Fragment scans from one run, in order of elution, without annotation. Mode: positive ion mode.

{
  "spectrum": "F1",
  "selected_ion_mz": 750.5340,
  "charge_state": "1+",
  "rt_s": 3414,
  "mz_array": [91.0532, 93.0688, 95.0844, 107.0843, 119.0841, 131.0839, 133.0994, 184.0708, 266.2806, 359.2535, 361.2691, 364.2565, 387.2846, 392.2873],
  "intensity_array": [1119, 1160, 1144, 966, 1368, 1117, 997, 2666, 1277, 2932, 1236, 2390, 10000, 1351]
}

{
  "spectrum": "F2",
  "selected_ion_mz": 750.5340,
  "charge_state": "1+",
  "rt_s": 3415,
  "mz_array": [359.2523, 361.3362, 364.2557, 387.2929, 390.2776, 392.2881, 609.6442, 626.6268, 732.5886],
  "intensity_array": [1866, 649, 10000, 4106, 2173, 6084, 393, 360, 2681]
}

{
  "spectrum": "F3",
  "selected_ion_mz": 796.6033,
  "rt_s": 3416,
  "mz_array": [183.9998, 185.0817, 186.1000, 613.7889, 655.6469, 737.5734, 775.5070],
  "intensity_array": [10000, 1772, 788, 420, 1311, 3323, 267]
}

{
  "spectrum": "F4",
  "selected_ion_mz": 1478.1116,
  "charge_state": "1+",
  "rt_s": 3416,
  "mz_array": [691.6899, 692.7384, 717.9025, 718.6133, 732.7435, 734.7373, 744.7802, 760.6240, 761.5970, 774.7695, 786.6265, 901.8059, 943.7030, 1419.2554],
  "intensity_array": [448, 2722, 1147, 10000, 1401, 651, 665, 7739, 394, 1316, 3311, 504, 845, 511]
}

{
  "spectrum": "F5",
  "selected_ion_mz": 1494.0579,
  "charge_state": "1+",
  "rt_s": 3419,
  "mz_array": [707.7256, 708.7523, 732.7283, 733.6997, 734.6531, 735.6241, 748.6362, 760.6255, 761.6192, 762.6477, 774.6871, 775.6889, 787.8002, 1435.3894],
  "intensity_array": [1113, 840, 2593, 4553, 10000, 2844, 1748, 8857, 5469, 1742, 2084, 1111, 872, 728]
}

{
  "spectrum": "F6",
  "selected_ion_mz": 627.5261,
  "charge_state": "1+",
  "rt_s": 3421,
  "mz_array": [91.0530, 93.0687, 95.0843, 97.0999, 105.0685, 109.0997, 117.0683, 119.0839, 121.0995, 123.1152, 133.0993, 203.1763, 341.3004, 627.5244],
  "intensity_array": [3708, 2013, 5996, 1854, 3242, 3245, 1464, 4421, 1534, 1694, 3328, 2346, 10000, 1826]
}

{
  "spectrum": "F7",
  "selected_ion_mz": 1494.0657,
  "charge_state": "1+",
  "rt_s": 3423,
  "mz_array": [603.6235, 627.6695, 706.6106, 707.6667, 732.6426, 733.6732, 734.6168, 744.5798, 760.6605, 761.6626, 768.6936, 774.7894, 775.6764, 787.6693],
  "intensity_array": [2135, 1993, 2480, 2244, 8062, 8364, 5181, 1874, 10000, 6260, 2272, 1844, 1443, 1746]
}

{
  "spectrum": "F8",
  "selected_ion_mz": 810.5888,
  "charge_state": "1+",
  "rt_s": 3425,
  "mz_array": [183.9994, 264.2914, 618.7867, 630.6998, 632.6617, 633.3821, 648.7010, 649.3624, 751.4969],
  "intensity_array": [1797, 449, 288, 10000, 640, 206, 4236, 243, 884]
}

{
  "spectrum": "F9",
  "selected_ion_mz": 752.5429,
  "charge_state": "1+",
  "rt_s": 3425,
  "mz_array": [91.0529, 93.0681, 95.0839, 107.0842, 121.0995, 146.9795, 184.0700, 266.2805, 363.2840, 365.2609, 387.2834, 388.2870, 389.2916, 390.2714],
  "intensity_array": [1227, 1248, 1874, 1219, 1274, 2239, 1547, 1335, 10000, 1194, 2345, 4495, 3743, 1549]
}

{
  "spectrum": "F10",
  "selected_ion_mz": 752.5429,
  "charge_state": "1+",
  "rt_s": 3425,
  "mz_array": [389.4211, 417.0210, 427.3241, 486.1021, 530.3375, 567.4911, 568.8434, 593.5416, 629.0195, 694.7745, 725.7955, 733.6083, 739.7406],
  "intensity_array": [7935, 7338, 9413, 8050, 5039, 4832, 8653, 1278, 9916, 4465, 3682, 10000, 3024]
}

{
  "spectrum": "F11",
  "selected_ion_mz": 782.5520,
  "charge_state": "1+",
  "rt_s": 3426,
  "mz_array": [95.0843, 97.0999, 109.0997, 121.0995, 124.9981, 135.1148, 146.9796, 184.0705, 185.0743, 239.2331, 265.2487, 467.2464, 577.5102, 599.4918],
  "intensity_array": [541, 224, 399, 225, 521, 233, 8818, 10000, 219, 216, 319, 443, 2373, 1631]
}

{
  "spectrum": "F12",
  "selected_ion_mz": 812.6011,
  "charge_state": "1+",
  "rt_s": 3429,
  "mz_array": [183.9862, 208.0302, 508.2581, 528.6021, 529.4994, 605.6147, 620.8497, 631.8452, 632.7112, 634.8805, 648.8555, 650.7593, 753.7000, 794.8145],
  "intensity_array": [10000, 521, 653, 629, 442, 1187, 634, 1460, 5075, 740, 660, 1903, 769, 683]
}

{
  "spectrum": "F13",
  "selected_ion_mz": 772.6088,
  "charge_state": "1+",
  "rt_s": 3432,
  "mz_array": [183.9767, 185.0247, 186.0695, 386.2001, 631.5892, 649.6050, 713.5812, 729.5471, 730.3689],
  "intensity_array": [10000, 1354, 900, 552, 1466, 525, 600, 5767, 225]
}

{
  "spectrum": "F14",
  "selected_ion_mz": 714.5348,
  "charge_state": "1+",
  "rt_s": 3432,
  "mz_array": [95.0844, 97.1000, 109.0998, 121.0996, 135.1149, 184.0708, 278.2804, 292.2958, 311.2537, 325.2694, 337.2692, 339.2846, 376.2557, 390.2717],
  "intensity_array": [844, 513, 575, 743, 667, 372, 484, 905, 483, 10000, 1560, 6060, 912, 1707]
}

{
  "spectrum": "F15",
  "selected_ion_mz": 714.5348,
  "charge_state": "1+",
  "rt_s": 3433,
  "mz_array": [308.0930, 390.3544, 431.6537, 451.5095, 569.1434, 590.3566, 592.1323, 638.8325, 655.6255, 667.5154, 671.7928, 684.3148, 685.7180, 698.1718],
  "intensity_array": [1226, 1908, 1787, 762, 648, 604, 473, 781, 10000, 467, 800, 904, 658, 631]
}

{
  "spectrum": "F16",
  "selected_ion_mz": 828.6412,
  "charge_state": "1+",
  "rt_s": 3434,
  "mz_array": [487.2265, 488.4208, 489.1604, 490.3286, 492.2843, 544.1208, 554.8816, 562.2922, 576.5328, 645.4869, 666.1326, 769.5697, 804.4075, 810.5979],
  "intensity_array": [4138, 2575, 1891, 4881, 2176, 1931, 1891, 1760, 2994, 3744, 2319, 10000, 2183, 8410]
}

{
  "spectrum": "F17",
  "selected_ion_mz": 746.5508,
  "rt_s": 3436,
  "mz_array": [184.0033, 184.9964, 186.1634, 603.5956, 604.6034, 605.5731, 606.2599, 703.5854],
  "intensity_array": [10000, 722, 214, 737, 3386, 9692, 329, 363]
}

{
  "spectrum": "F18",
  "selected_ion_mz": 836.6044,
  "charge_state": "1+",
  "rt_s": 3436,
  "mz_array": [184.0287, 506.5170, 508.5446, 550.2246, 554.6192, 578.3391, 656.6914, 674.8685, 749.9438, 776.9087, 777.6115, 818.9470, 826.9822],
  "intensity_array": [10000, 357, 688, 264, 240, 235, 507, 262, 509, 389, 3716, 255, 242]
}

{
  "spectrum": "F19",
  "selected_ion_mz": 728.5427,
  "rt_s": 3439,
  "mz_array": [95.0842, 121.0997, 146.9798, 184.0709, 267.2828, 338.2711, 363.2840, 364.2873, 365.2896, 366.2628, 523.5023, 587.5313, 669.4743, 728.5458],
  "intensity_array": [644, 699, 2433, 2771, 840, 619, 5029, 10000, 6948, 918, 2510, 4219, 7700, 2644]
}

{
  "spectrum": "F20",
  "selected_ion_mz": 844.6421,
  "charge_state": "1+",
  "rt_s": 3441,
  "mz_array": [184.1315, 490.3707, 519.6056, 578.6803, 659.7272, 703.7164, 724.9215, 741.4440, 759.3923, 784.6404, 785.6787, 788.4161, 826.3619, 827.5004],
  "intensity_array": [1859, 737, 529, 626, 1262, 1459, 906, 748, 760, 1051, 10000, 739, 1362, 1198]
}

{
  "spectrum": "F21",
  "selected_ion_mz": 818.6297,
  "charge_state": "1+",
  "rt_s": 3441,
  "mz_array": [184.0353, 446.4889, 677.6321, 738.6919, 759.5920, 775.6521, 788.9874],
  "intensity_array": [3411, 1036, 718, 502, 10000, 2554, 1243]
}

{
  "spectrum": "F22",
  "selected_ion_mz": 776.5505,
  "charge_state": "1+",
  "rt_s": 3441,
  "mz_array": [119.0840, 124.9978, 184.0705, 185.0741, 186.0750, 292.2956, 387.2841, 390.2715],
  "intensity_array": [250, 264, 10000, 1830, 620, 505, 2103, 540]
}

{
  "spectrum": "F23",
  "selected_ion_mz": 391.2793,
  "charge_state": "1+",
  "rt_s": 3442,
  "mz_array": [121.0351, 124.1633, 148.9968, 180.0455, 195.0994, 266.2797, 279.2046, 289.1058, 294.3404, 315.3480, 319.2835, 335.1854, 349.2983, 376.0841],
  "intensity_array": [2732, 1516, 4155, 2319, 2922, 2915, 10000, 2510, 2691, 2743, 2951, 3695, 2054, 2997]
}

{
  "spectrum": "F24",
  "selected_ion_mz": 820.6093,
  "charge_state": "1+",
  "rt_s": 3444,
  "mz_array": [183.9888, 264.2719, 508.3810, 635.4967, 637.4401, 639.9301, 732.9562, 738.0188, 761.6511, 762.7618],
  "intensity_array": [10000, 303, 450, 218, 449, 242, 231, 238, 1210, 215]
}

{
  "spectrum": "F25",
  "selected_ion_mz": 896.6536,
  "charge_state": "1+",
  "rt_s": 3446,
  "mz_array": [207.9229, 464.3863, 505.8896, 547.3533, 549.3058, 626.3073, 689.7057, 711.7524, 798.7584, 809.8179, 811.7898, 836.6884, 837.6776, 878.6456],
  "intensity_array": [1398, 2939, 1520, 1664, 1937, 2065, 4534, 5986, 1647, 5376, 1536, 8579, 10000, 3716]
}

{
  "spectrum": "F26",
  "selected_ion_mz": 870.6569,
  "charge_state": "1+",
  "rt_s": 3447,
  "mz_array": [184.0800, 307.2614, 309.3625, 464.4933, 465.5618, 490.5193, 578.6735, 588.8462, 687.6722, 788.9708, 810.6934, 811.6383, 828.8132, 843.5826],
  "intensity_array": [10000, 1009, 4198, 1014, 1467, 958, 944, 1416, 1378, 1145, 2646, 5516, 1316, 1190]
}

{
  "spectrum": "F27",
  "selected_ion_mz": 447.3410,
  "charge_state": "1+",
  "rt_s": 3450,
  "mz_array": [124.0806, 263.0730, 317.1337, 390.2779, 407.2807, 418.6929, 431.2705],
  "intensity_array": [3379, 3434, 10000, 6422, 6873, 7306, 4754]
}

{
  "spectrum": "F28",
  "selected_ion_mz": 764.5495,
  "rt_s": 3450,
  "mz_array": [184.0136, 185.1245, 280.3113, 361.2101, 378.2273, 387.2797, 404.2657, 623.5029, 666.5480, 705.5540, 746.6333],
  "intensity_array": [731, 229, 337, 1018, 10000, 4309, 5532, 449, 204, 391, 2810]
}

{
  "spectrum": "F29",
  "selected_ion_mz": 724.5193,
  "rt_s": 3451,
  "mz_array": [95.0844, 107.0842, 119.0842, 121.0997, 129.0531, 131.0839, 133.0995, 146.9799, 184.0707, 203.1766, 266.2807, 269.2229, 361.2694, 364.2567],
  "intensity_array": [423, 406, 752, 417, 662, 386, 504, 960, 381, 1277, 820, 704, 10000, 3140]
}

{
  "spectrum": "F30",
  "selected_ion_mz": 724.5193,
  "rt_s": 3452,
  "mz_array": [361.2879, 443.5238, 501.3206, 577.5583, 578.6056, 598.5095, 599.5742, 600.5688, 625.5375, 626.6782, 665.7656, 696.6947, 706.6897, 720.6522],
  "intensity_array": [651, 368, 304, 316, 297, 205, 4105, 10000, 452, 2257, 742, 404, 1316, 345]
}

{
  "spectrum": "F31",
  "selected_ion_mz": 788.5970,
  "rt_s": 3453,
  "mz_array": [184.0092, 185.0192, 186.0836, 603.8080, 745.7244],
  "intensity_array": [10000, 2856, 1089, 211, 230]
}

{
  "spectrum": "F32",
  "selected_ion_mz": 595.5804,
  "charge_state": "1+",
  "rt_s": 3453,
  "mz_array": [165.1783, 241.1846, 259.1200, 282.2047, 339.3213, 343.1416, 401.2316, 416.5110, 429.4810, 485.3720, 549.5179, 567.3061, 577.4299],
  "intensity_array": [1978, 843, 1142, 2191, 5452, 3366, 1830, 1755, 1911, 1041, 1367, 7137, 10000]
}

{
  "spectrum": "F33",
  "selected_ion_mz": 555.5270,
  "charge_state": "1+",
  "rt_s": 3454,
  "mz_array": [313.3044, 319.0632, 479.7148, 499.4498, 519.5426, 537.5451, 538.5663, 539.2553, 540.6743],
  "intensity_array": [2886, 458, 253, 1516, 591, 10000, 819, 396, 412]
}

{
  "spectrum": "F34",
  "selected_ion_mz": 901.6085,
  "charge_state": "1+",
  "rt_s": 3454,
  "mz_array": [184.0707, 264.2649, 265.2685, 739.5593, 740.5621, 901.6108],
  "intensity_array": [240, 175, 102, 1365, 104, 10000]
}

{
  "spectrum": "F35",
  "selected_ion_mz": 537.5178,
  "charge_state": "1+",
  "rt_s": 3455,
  "mz_array": [281.2918, 282.2754, 283.2788, 299.3017, 300.3053],
  "intensity_array": [1495, 10000, 9033, 834, 768]
}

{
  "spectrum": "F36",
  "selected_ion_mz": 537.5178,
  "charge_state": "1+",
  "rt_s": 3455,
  "mz_array": [141.1364, 155.1077, 222.2425, 225.2378, 240.2494, 257.2553, 264.3284, 281.3333, 283.2146, 299.2831, 300.2620, 482.2700, 520.6017, 534.2922],
  "intensity_array": [804, 416, 553, 1476, 644, 381, 609, 10000, 951, 3440, 4402, 403, 3401, 583]
}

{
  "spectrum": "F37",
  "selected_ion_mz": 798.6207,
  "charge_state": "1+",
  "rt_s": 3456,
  "mz_array": [184.0295, 185.0617, 186.0533, 591.6480, 613.6462, 614.6445, 615.5411, 657.7417, 675.6887, 711.5837, 738.5837, 739.5792, 742.5289, 755.6111],
  "intensity_array": [10000, 1644, 723, 544, 459, 215, 1102, 248, 368, 240, 340, 9053, 292, 1807]
}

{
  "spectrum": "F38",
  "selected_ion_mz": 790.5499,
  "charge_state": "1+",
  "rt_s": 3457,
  "mz_array": [120.9644, 146.9800, 164.0059, 184.0705, 185.0740, 186.0748, 187.0783, 341.2964, 387.2815, 605.5402, 607.4999, 627.5244, 649.5078, 731.4891],
  "intensity_array": [443, 458, 805, 10000, 1665, 1638, 396, 285, 284, 474, 263, 354, 1707, 276]
}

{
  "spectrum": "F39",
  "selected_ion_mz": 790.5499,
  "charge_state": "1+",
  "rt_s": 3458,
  "mz_array": [356.2681, 371.3528, 506.2682, 605.9995, 649.5523, 667.7926, 731.6155, 734.6853, 747.6250, 773.1326],
  "intensity_array": [1326, 446, 715, 720, 5815, 283, 10000, 2216, 6396, 510]
}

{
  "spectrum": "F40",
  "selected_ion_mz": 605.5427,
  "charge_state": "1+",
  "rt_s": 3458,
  "mz_array": [93.0687, 95.0843, 97.1000, 109.0998, 111.1154, 121.0995, 123.1152, 135.1149, 137.1306, 149.1303, 247.2386, 265.2489, 267.2651, 605.5409],
  "intensity_array": [790, 4951, 2805, 3423, 1777, 2007, 1548, 1974, 836, 958, 907, 2096, 645, 10000]
}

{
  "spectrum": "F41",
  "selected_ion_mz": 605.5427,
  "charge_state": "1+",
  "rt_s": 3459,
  "mz_array": [135.0405, 137.0871, 165.0859, 247.2323, 249.2837, 265.1974, 266.1862, 267.2415, 268.2783, 321.3513, 323.2502, 341.3280, 531.6679, 549.5811],
  "intensity_array": [737, 538, 561, 1507, 1177, 10000, 1712, 5635, 699, 1590, 488, 672, 2314, 702]
}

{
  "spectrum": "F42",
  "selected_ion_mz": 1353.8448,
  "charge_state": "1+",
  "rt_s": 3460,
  "mz_array": [546.3269, 629.8277, 740.6368, 759.4697, 792.8234, 864.5427, 906.9346, 1029.9244, 1112.9424, 1204.3369, 1300.2397, 1303.1073, 1335.8132, 1336.4567],
  "intensity_array": [5270, 5299, 6679, 7742, 10000, 4891, 5294, 6352, 5527, 6490, 5436, 5213, 9061, 4851]
}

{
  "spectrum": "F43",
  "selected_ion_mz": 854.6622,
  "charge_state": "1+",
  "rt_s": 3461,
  "mz_array": [184.0266, 464.4120, 469.7680, 603.9012, 669.5428, 756.7540, 767.6038, 794.7778, 795.6144, 796.4081, 810.5914, 836.1747, 836.9419, 837.7704],
  "intensity_array": [3706, 1726, 759, 698, 1338, 1158, 884, 2378, 10000, 1620, 756, 836, 1924, 2346]
}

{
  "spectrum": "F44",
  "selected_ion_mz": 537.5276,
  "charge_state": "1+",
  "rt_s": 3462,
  "mz_array": [254.2442, 281.2915, 282.2750, 299.3016, 310.3057, 537.5248],
  "intensity_array": [224, 2869, 10000, 4666, 219, 258]
}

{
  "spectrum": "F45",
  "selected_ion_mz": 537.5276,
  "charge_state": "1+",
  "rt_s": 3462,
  "mz_array": [113.1181, 127.1126, 169.1046, 225.2856, 263.2743, 281.2791, 282.3419, 297.3221, 299.3492, 309.3297, 406.1206, 519.5788],
  "intensity_array": [211, 742, 600, 781, 426, 10000, 1470, 407, 2383, 580, 205, 970]
}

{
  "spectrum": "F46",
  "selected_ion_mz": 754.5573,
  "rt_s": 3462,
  "mz_array": [146.9797, 164.0060, 184.0704, 364.2581, 365.2599, 389.2995, 390.3029, 391.3059, 549.5177, 571.5045, 591.5248, 613.5027, 695.4894, 754.5583],
  "intensity_array": [2822, 1848, 1984, 1356, 1698, 4897, 10000, 6724, 3174, 1354, 882, 1473, 9795, 1973]
}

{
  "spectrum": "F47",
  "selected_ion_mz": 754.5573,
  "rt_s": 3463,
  "mz_array": [364.3345, 365.2327, 389.3243, 390.3770, 391.2015, 513.4535, 549.6918, 612.7698, 694.5894, 695.6282, 711.4282, 735.6859, 736.7543, 737.5448],
  "intensity_array": [5947, 5142, 2157, 1989, 434, 786, 388, 688, 1854, 10000, 1042, 8589, 629, 605]
}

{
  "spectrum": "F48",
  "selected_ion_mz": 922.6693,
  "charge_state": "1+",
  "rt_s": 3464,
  "mz_array": [488.1700, 490.3075, 492.4405, 613.6172, 712.7498, 739.7428, 740.6927, 768.7207, 859.8654, 861.6106, 862.6432, 863.6708, 867.6389, 905.8309],
  "intensity_array": [2382, 10000, 1791, 1852, 1533, 2511, 4233, 2149, 1536, 1537, 3376, 7661, 3512, 3963]
}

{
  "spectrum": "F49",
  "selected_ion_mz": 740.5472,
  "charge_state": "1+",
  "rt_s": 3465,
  "mz_array": [95.0844, 97.0637, 109.0998, 121.0996, 135.1150, 146.9798, 279.2646, 337.2694, 351.2846, 363.2846, 535.5012, 557.4827, 681.4734, 740.5509],
  "intensity_array": [874, 469, 640, 692, 527, 10000, 3699, 577, 420, 1099, 2258, 1288, 6069, 815]
}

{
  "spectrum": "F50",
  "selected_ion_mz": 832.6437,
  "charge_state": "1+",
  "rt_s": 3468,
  "mz_array": [184.0102, 264.9574, 369.0500, 487.3324, 524.2913, 576.5128, 593.2871, 649.6640, 760.6232, 770.7523, 772.8308, 773.7181, 789.5079, 824.0295],
  "intensity_array": [6560, 1529, 2705, 1200, 1580, 1535, 1712, 10000, 4038, 1620, 1301, 2974, 1592, 2029]
}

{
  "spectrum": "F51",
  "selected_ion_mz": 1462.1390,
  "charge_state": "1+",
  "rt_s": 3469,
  "mz_array": [718.5906, 732.6981, 743.7986, 744.6409, 758.6843, 901.7240, 927.7832, 1403.1549],
  "intensity_array": [9629, 1304, 224, 10000, 1362, 709, 720, 503]
}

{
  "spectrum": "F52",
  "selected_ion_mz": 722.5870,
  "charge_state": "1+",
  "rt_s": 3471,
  "mz_array": [184.0610, 184.9857, 186.0789, 380.3981],
  "intensity_array": [10000, 2786, 1219, 248]
}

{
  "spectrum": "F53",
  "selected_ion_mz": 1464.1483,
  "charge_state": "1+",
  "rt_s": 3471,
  "mz_array": [718.6783, 719.6722, 720.6602, 732.6864, 733.6852, 734.6718, 744.6852, 745.6568, 746.6694, 758.6816, 759.6859, 927.7424, 928.7218, 1404.1010],
  "intensity_array": [6099, 6084, 7617, 762, 858, 1088, 10000, 7051, 1755, 1720, 1113, 1021, 615, 654]
}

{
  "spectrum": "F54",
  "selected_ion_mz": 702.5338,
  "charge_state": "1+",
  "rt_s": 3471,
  "mz_array": [95.0844, 97.1000, 109.0999, 121.0996, 135.1150, 149.1303, 247.2387, 265.2491, 266.2805, 313.2694, 339.2847, 364.2563, 390.2716],
  "intensity_array": [521, 380, 411, 375, 384, 219, 234, 367, 963, 2203, 10000, 1582, 276]
}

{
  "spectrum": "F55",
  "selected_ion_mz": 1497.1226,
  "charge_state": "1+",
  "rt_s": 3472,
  "mz_array": [720.7634, 721.7102, 722.6584, 734.8030, 735.7312, 745.7147, 774.7195, 775.7366, 776.7806, 789.6938, 1124.2780, 1125.0651, 1136.5177, 1137.5863],
  "intensity_array": [6826, 10000, 5845, 2583, 1760, 1926, 4187, 8438, 6987, 1681, 4297, 3149, 3840, 4087]
}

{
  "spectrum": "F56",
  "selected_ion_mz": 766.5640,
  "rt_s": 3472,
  "mz_array": [95.0844, 97.0636, 97.0999, 109.0998, 121.0995, 135.1149, 146.9797, 164.0060, 184.0706, 279.2644, 561.5156, 583.4969, 707.4883, 766.5652],
  "intensity_array": [741, 442, 380, 546, 598, 525, 10000, 350, 3804, 3005, 1317, 1313, 4653, 439]
}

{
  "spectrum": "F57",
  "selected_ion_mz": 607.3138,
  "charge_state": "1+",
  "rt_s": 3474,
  "mz_array": [223.0485, 224.0518, 279.1106, 280.1140, 281.1164, 297.1210, 298.1246, 299.1266, 336.1753, 337.1790, 344.0844, 495.1887, 551.2515, 607.3128],
  "intensity_array": [666, 495, 3242, 3914, 2164, 450, 732, 411, 489, 404, 494, 585, 532, 10000]
}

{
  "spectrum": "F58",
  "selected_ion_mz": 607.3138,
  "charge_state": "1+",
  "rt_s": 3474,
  "mz_array": [271.2728, 272.1947, 273.2114, 279.1130, 280.0973, 281.1335, 298.2239, 335.1920, 336.2132, 337.1949, 494.2695, 495.2448, 550.3223, 551.3164],
  "intensity_array": [1501, 2278, 1650, 4351, 5576, 3315, 1785, 3521, 5747, 5151, 2595, 4338, 2795, 10000]
}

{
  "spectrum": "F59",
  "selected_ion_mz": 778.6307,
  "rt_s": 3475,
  "mz_array": [223.2294, 385.3667, 386.4666, 387.4341, 389.3849, 390.3612, 392.3212, 393.3549, 394.3317, 637.6831, 719.5385, 735.9165, 760.7338, 772.5198],
  "intensity_array": [291, 707, 1512, 961, 4224, 10000, 5552, 5249, 3833, 1409, 884, 321, 4795, 297]
}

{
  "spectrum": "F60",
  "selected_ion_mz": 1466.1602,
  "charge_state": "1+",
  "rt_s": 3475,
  "mz_array": [719.9474, 720.6946, 721.6798, 722.6642, 734.6884, 735.7493, 744.6660, 745.6691, 746.6588, 747.6442, 758.7389, 759.7123, 760.6730, 928.6936],
  "intensity_array": [1244, 10000, 9658, 2603, 1075, 1313, 5098, 6460, 4583, 959, 819, 1387, 814, 999]
}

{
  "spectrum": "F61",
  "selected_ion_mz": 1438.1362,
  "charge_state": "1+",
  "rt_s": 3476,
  "mz_array": [718.6183, 719.6506, 720.6372, 721.3383, 732.6224, 733.6945, 734.6785, 901.6384, 902.6981, 903.7120, 1379.3162],
  "intensity_array": [7842, 2314, 10000, 291, 1670, 414, 1080, 967, 218, 359, 367]
}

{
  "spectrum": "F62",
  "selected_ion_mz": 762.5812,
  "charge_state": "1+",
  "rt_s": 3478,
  "mz_array": [184.0707, 185.0389, 185.9921, 259.2304, 462.4855, 463.1141, 468.0964, 526.4535, 672.5842, 674.7976, 718.5649, 719.4543, 760.9839],
  "intensity_array": [10000, 1470, 816, 278, 775, 421, 202, 451, 646, 459, 240, 362, 405]
}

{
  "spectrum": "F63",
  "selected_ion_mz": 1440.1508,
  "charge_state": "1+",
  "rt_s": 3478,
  "mz_array": [718.6436, 719.6828, 720.6769, 721.6516, 722.6688, 732.7566, 733.7555, 734.6818, 735.6901, 902.7557, 903.7467, 1381.2987],
  "intensity_array": [1215, 1675, 10000, 2456, 434, 257, 321, 1534, 289, 309, 709, 300]
}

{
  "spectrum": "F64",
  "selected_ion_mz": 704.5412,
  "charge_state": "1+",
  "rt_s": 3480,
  "mz_array": [95.0845, 109.0997, 121.0994, 184.0706, 266.2803, 267.2844, 313.2696, 314.2728, 339.2846, 340.2879, 341.2913, 364.2571, 365.2593, 366.2627],
  "intensity_array": [555, 343, 356, 5879, 607, 787, 405, 415, 6011, 10000, 6597, 1113, 1530, 842]
}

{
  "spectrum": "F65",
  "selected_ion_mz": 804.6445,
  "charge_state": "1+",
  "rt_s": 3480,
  "mz_array": [184.0611, 271.2960, 363.7542, 505.4178, 523.6733, 566.4349, 599.5277, 619.4225, 656.6097, 663.4641, 685.4447, 745.6913, 761.5883, 786.8694],
  "intensity_array": [2952, 957, 1531, 1270, 1138, 1656, 1046, 1451, 2244, 1896, 1532, 10000, 899, 871]
}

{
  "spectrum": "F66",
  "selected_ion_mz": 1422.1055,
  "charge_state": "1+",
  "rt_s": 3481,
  "mz_array": [463.2775, 563.6323, 704.6367, 720.6298, 885.5759, 943.0200, 1360.0840, 1362.1604, 1403.3373],
  "intensity_array": [2130, 4943, 5673, 10000, 4639, 3572, 1512, 2678, 4093]
}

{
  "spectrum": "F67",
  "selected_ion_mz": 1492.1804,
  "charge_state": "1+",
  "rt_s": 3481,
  "mz_array": [720.6794, 721.6851, 744.6802, 745.6924, 746.6797, 747.6659, 748.6786, 758.6952, 759.6924, 760.6855, 761.6677, 770.6555, 771.6542, 929.7428],
  "intensity_array": [1495, 1852, 3291, 4285, 10000, 7095, 1345, 724, 896, 1418, 651, 978, 1586, 710]
}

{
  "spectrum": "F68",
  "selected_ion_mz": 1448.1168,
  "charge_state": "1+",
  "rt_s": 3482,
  "mz_array": [603.6426, 604.6461, 676.4417, 718.4640, 730.4387, 744.7116, 745.6990, 746.6718, 969.0374, 1358.0497, 1389.0187, 1394.5942, 1397.1755, 1429.9194],
  "intensity_array": [1359, 2290, 822, 894, 822, 2249, 2068, 10000, 1425, 1431, 656, 1724, 626, 848]
}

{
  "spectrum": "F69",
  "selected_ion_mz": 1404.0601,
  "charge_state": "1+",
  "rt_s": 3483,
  "mz_array": [339.2540, 364.2196, 462.2711, 561.4983, 684.4852, 702.5391, 924.7684],
  "intensity_array": [1340, 3015, 283, 1553, 471, 10000, 2622]
}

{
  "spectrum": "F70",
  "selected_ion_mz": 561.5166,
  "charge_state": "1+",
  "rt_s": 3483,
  "mz_array": [93.0687, 95.0844, 97.0635, 97.1000, 107.0841, 109.0998, 111.1153, 121.0996, 123.1151, 135.1150, 149.1304, 279.2645, 543.5063, 561.5162],
  "intensity_array": [2830, 6089, 2739, 2554, 2419, 3462, 915, 4316, 1586, 3735, 1592, 10000, 861, 1482]
}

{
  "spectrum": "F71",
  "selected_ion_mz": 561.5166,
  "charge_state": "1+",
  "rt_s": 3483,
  "mz_array": [135.0703, 195.1687, 239.2339, 279.1918, 293.1826, 303.2646, 305.2218, 312.3045, 343.3268, 380.4392, 487.4567, 526.7868, 543.5482, 544.5848],
  "intensity_array": [1353, 1339, 1256, 7305, 1252, 1080, 1521, 1165, 829, 961, 1337, 1483, 6128, 10000]
}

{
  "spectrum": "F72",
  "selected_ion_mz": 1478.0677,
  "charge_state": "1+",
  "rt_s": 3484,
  "mz_array": [718.6259, 719.6608, 720.7020, 721.6342, 732.6345, 734.7665, 744.6674, 746.6079, 758.5885, 759.5894, 760.5985, 761.6050, 776.5857, 777.6316],
  "intensity_array": [8892, 3328, 6997, 3491, 6636, 6450, 4561, 5420, 8315, 5171, 10000, 3655, 5308, 8203]
}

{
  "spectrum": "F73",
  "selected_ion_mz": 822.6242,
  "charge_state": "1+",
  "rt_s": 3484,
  "mz_array": [184.0341, 185.1065, 639.6221, 763.6071],
  "intensity_array": [10000, 542, 1087, 4836]
}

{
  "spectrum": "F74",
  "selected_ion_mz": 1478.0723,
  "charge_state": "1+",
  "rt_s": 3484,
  "mz_array": [392.3332, 718.6391, 720.7219, 732.6459, 733.7910, 734.6973, 744.7195, 746.7639, 758.7579, 759.8838, 760.6357, 774.7993, 776.5980, 1419.2778],
  "intensity_array": [2568, 6631, 7251, 8467, 1979, 3098, 4939, 6611, 10000, 2007, 8311, 1980, 7769, 1788]
}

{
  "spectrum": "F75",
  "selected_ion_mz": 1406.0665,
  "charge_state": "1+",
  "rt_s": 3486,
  "mz_array": [184.0679, 224.8268, 246.1266, 330.2652, 470.7738, 539.4341, 589.2709, 763.4069, 801.2601, 802.2680, 967.8164, 1153.4381, 1194.6132, 1298.5424],
  "intensity_array": [1886, 1268, 1285, 1288, 1264, 1245, 3505, 1211, 10000, 1997, 1406, 3137, 1321, 2501]
}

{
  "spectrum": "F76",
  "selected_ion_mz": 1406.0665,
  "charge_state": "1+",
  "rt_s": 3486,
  "mz_array": [339.3461, 340.3001, 364.3871, 365.3130, 562.5994, 563.6565, 702.5714, 703.5563, 704.6017, 801.2688, 926.0421, 926.7944, 1153.5492, 1154.5822],
  "intensity_array": [1813, 1326, 2178, 1022, 1539, 1328, 5381, 10000, 4582, 1325, 2189, 3696, 4020, 1793]
}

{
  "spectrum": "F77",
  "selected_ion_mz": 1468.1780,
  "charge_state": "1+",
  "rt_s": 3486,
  "mz_array": [720.6552, 721.6420, 722.6751, 734.6086, 735.6589, 746.7098, 747.6643, 748.6718, 760.6670, 761.6624, 903.6984, 904.7296, 930.7830, 1408.3010],
  "intensity_array": [7842, 9795, 2974, 1293, 1606, 8037, 10000, 3179, 1210, 1614, 707, 984, 975, 943]
}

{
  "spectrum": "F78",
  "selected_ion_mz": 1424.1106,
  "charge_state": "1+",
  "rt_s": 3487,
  "mz_array": [494.4043, 703.2627, 703.9978, 704.5997, 718.7778, 719.6748, 720.7518, 721.8478, 723.0758, 903.8082, 904.6964, 1406.4547],
  "intensity_array": [1743, 2052, 4991, 1378, 1497, 2022, 10000, 2770, 3806, 695, 3373, 2647]
}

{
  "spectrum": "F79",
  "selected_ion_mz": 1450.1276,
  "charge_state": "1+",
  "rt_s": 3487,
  "mz_array": [703.7067, 706.7054, 718.5452, 720.6368, 730.6715, 732.5912, 744.8068, 746.6881, 747.6118, 748.7792, 758.7623, 759.9584, 929.8253, 1392.2440],
  "intensity_array": [1008, 1548, 3850, 1368, 3005, 2766, 1169, 5625, 10000, 3757, 1361, 998, 1865, 948]
}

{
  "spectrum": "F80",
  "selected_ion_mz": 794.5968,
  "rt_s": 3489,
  "mz_array": [184.0325, 508.1335, 526.4252, 564.5991, 614.7111, 616.8750, 734.7128, 735.7100, 737.6665, 775.6868],
  "intensity_array": [10000, 262, 1963, 354, 819, 374, 1028, 7739, 204, 1069]
}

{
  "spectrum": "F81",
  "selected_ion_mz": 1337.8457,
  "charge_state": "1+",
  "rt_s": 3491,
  "mz_array": [732.4248, 746.6000, 758.6833, 956.0494, 969.9491, 973.4194, 1319.2219],
  "intensity_array": [10000, 8379, 9146, 4892, 3595, 2272, 5647]
}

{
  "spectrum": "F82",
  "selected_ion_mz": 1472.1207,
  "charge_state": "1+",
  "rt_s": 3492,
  "mz_array": [720.6118, 722.7715, 723.6683, 724.5576, 736.7461, 738.8624, 747.7505, 748.6562, 749.7114, 750.6534, 769.7473, 770.5901, 1112.2455, 1412.1248],
  "intensity_array": [2385, 6333, 6230, 1927, 1890, 1436, 1588, 3193, 10000, 3604, 4429, 1356, 3674, 1493]
}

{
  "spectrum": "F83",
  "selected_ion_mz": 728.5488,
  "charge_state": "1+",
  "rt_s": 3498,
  "mz_array": [339.3550, 364.2723, 390.3435, 391.1540, 670.3021, 710.6755, 711.7477],
  "intensity_array": [470, 381, 10000, 453, 383, 886, 786]
}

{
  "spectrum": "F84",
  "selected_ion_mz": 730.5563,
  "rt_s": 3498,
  "mz_array": [95.0845, 184.0705, 292.2958, 293.3003, 294.3025, 339.2845, 340.2878, 341.2910, 390.2721, 391.2743, 392.2769, 712.5428],
  "intensity_array": [241, 7100, 279, 369, 218, 6343, 10000, 5981, 961, 1598, 945, 213]
}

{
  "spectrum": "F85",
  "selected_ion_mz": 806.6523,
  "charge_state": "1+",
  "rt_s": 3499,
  "mz_array": [184.1723, 496.5361, 623.6187, 626.6575, 628.7871, 637.7661, 644.7205, 665.6243, 747.6510, 748.7096, 764.7107, 768.6703, 788.5442, 797.3145],
  "intensity_array": [1169, 488, 3901, 10000, 1530, 1058, 3638, 541, 6333, 473, 537, 622, 569, 507]
}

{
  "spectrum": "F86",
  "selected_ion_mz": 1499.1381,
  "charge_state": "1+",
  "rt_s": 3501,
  "mz_array": [747.7039, 748.7110, 749.7479, 750.6982, 761.8531, 765.6315, 771.6429, 870.4650, 1125.2151, 1126.1609, 1126.9723, 1138.5402, 1139.7839, 1230.0784],
  "intensity_array": [1759, 4167, 3855, 2905, 1102, 1103, 1312, 1095, 10000, 4658, 1083, 4929, 2075, 1631]
}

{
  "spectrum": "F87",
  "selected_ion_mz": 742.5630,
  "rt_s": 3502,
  "mz_array": [146.9797, 184.0707, 537.5163, 559.4980, 682.4697, 683.4887, 742.5615],
  "intensity_array": [2357, 2490, 3735, 1124, 201, 10000, 2820]
}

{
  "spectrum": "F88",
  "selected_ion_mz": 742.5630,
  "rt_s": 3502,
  "mz_array": [537.6046, 618.9291, 682.7207, 683.6661, 684.5924, 696.8297, 724.9565],
  "intensity_array": [431, 291, 1334, 10000, 1770, 218, 468]
}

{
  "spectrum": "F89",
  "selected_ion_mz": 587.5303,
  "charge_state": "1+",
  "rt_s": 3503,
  "mz_array": [91.0530, 93.0687, 95.0843, 97.0636, 97.0999, 107.0841, 109.0998, 119.0839, 121.0994, 123.1153, 133.0993, 135.1149, 149.1299, 305.2788],
  "intensity_array": [2375, 4006, 10000, 2263, 2927, 3577, 6045, 2465, 5972, 2151, 2524, 3701, 2141, 2036]
}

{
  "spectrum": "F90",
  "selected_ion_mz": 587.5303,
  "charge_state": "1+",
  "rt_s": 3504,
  "mz_array": [149.1479, 181.1697, 195.1778, 245.1883, 261.2708, 271.3192, 283.3368, 305.2388, 356.3671, 413.4988, 531.6204, 551.7148, 569.5560, 570.6264],
  "intensity_array": [704, 1077, 1086, 793, 1519, 731, 1586, 10000, 826, 1010, 801, 1522, 8721, 5483]
}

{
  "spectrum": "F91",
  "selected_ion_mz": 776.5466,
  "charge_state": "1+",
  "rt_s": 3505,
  "mz_array": [184.0802, 186.1219, 294.3039, 385.3077, 392.2854, 591.6183, 635.5851, 732.9033, 733.6051, 758.6661],
  "intensity_array": [1118, 335, 256, 2942, 10000, 1256, 784, 320, 1289, 1306]
}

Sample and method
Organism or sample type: Homo sapiens
Mass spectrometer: LTQ Orbitrap Velos
Preparation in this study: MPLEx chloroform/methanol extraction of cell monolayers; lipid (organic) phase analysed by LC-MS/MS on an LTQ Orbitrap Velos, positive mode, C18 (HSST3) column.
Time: 0 h
Extract: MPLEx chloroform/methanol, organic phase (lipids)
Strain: Calu-3
Material: cultured lung cells, lipid extract
Treatment: pandemic H1N1 influenza virus (Cal04)
Method: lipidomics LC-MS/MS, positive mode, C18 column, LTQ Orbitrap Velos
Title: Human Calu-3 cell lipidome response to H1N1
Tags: omics, lipidomics, H7N9
Accession: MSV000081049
